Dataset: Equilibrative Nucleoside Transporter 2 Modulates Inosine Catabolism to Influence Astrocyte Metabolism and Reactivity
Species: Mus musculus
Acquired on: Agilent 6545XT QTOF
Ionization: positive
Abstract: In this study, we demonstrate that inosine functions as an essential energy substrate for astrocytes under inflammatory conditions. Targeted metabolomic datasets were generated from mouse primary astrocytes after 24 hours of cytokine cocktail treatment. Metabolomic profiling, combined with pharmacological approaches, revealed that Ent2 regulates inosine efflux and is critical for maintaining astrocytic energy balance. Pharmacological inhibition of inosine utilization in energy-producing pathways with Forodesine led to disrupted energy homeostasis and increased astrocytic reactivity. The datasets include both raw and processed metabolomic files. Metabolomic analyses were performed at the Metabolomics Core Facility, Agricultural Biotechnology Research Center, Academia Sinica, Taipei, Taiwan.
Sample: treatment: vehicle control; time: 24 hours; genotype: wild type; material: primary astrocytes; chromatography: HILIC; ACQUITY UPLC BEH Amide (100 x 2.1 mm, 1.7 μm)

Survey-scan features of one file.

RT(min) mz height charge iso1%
5.24 384.980 6.3e2 - -
5.24 59.061 5.2e2 - -
5.24 400.953 5.0e2 - -
5.24 347.025 4.2e2 - -
5.24 103.086 3.1e2 - -
5.25 325.043 7.1e2 - -
5.25 184.180 3.9e2 - -
5.25 359.123 3.4e2 - -
5.25 119.088 2.7e2 - -
5.26 170.057 1.4e3 - -
5.26 446.134 6.2e2 - -
5.26 180.088 5.4e2 - -
5.26 113.060 4.5e2 - -
5.26 429.239 4.4e2 - -
5.26 253.970 4.3e2 - -
5.26 182.081 3.9e2 - -
5.26 337.141 3.1e2 - -
5.26 127.075 3.1e2 - -
5.27 461.033 1.2e3 - -
5.27 634.113 1.2e3 - -
5.27 234.025 1.1e3 - -
5.27 194.033 1.0e3 - -
5.27 672.067 6.4e2 - -
5.27 98.000 4.7e2 - -
5.28 269.944 5.1e2 - -
5.28 212.851 3.8e2 - -
5.28 291.926 3.8e2 - -
5.28 156.077 3.3e2 - -
5.29 375.098 1.2e3 - -
5.29 564.082 7.7e2 - -
5.29 298.096 7.5e2 - -
5.29 402.096 4.3e2 - -
5.29 102.055 4.0e2 - -
5.29 153.091 3.9e2 - -
5.30 548.107 6.5e2 - -
5.30 196.877 5.6e2 - -
5.30 104.071 4.5e2 - -
5.30 152.070 4.0e2 - -
5.30 115.076 4.0e2 - -
5.30 195.138 3.3e2 - -
5.30 143.117 3.3e2 - -
5.30 180.904 3.8e2 - -
5.30 125.071 3.5e2 - -
5.30 213.208 3.5e2 - -
5.30 154.086 2.6e2 - -
5.31 139.075 3.6e2 - -
5.32 178.873 3.6e2 - -
5.32 210.196 3.5e2 - -
5.32 465.332 2.8e2 - -
5.33 144.927 6.9e2 - -
5.34 112.051 1.3e3 - -
5.34 447.066 1.2e3 - -
5.34 147.168 7.8e2 - -
5.34 362.015 7.1e2 - -
5.34 346.041 5.8e2 - -
5.34 186.197 3.4e2 - -
5.34 383.996 3.4e2 - -
5.35 357.123 5.4e2 - -
5.35 124.076 4.3e2 - -
5.35 430.972 4.2e2 - -
5.35 85.065 2.8e2 - -
5.35 195.121 2.8e2 - -
5.35 349.053 1.2e3 - -
5.35 408.991 1.1e3 - -
5.35 97.028 9.3e2 - -
5.35 424.964 8.7e2 - -
5.35 113.115 5.9e2 - -
5.35 446.947 5.0e2 - -
5.35 155.070 3.5e2 - -
5.35 75.092 3.3e2 - -
5.35 282.839 2.8e2 - -
5.36 371.035 1.3e3 - -
5.37 176.875 1.4e3 - -
5.39 116.071 6.0e2 - -
5.39 122.097 4.5e2 - -
5.39 111.080 3.9e2 - -
5.40 196.877 8.1e2 - -
5.40 139.051 5.0e2 - -
5.40 128.070 4.1e2 - -
5.40 101.060 3.4e2 - -
5.41 294.853 7.8e2 - -
5.41 142.948 5.6e2 - -
5.41 427.376 3.5e2 - -
5.42 174.896 1.0e3 - -
5.42 158.921 8.1e2 - -
5.45 416.859 7.6e2 - -
5.45 400.899 5.3e2 - -
5.45 454.816 5.3e2 - -
5.45 80.974 3.5e2 - -
5.45 116.011 2.9e2 - -
5.45 280.963 7.6e2 - -
5.45 438.845 2.9e2 - -
5.47 356.075 4.0e2 - -
5.48 590.240 3.5e2 - -
5.49 348.070 7.1e2 - -
5.49 512.039 4.5e2 - -
5.49 302.923 3.8e2 - -
5.50 200.094 3.8e2 - -
5.52 324.059 4.4e2 - -
5.54 149.024 9.1e2 - -
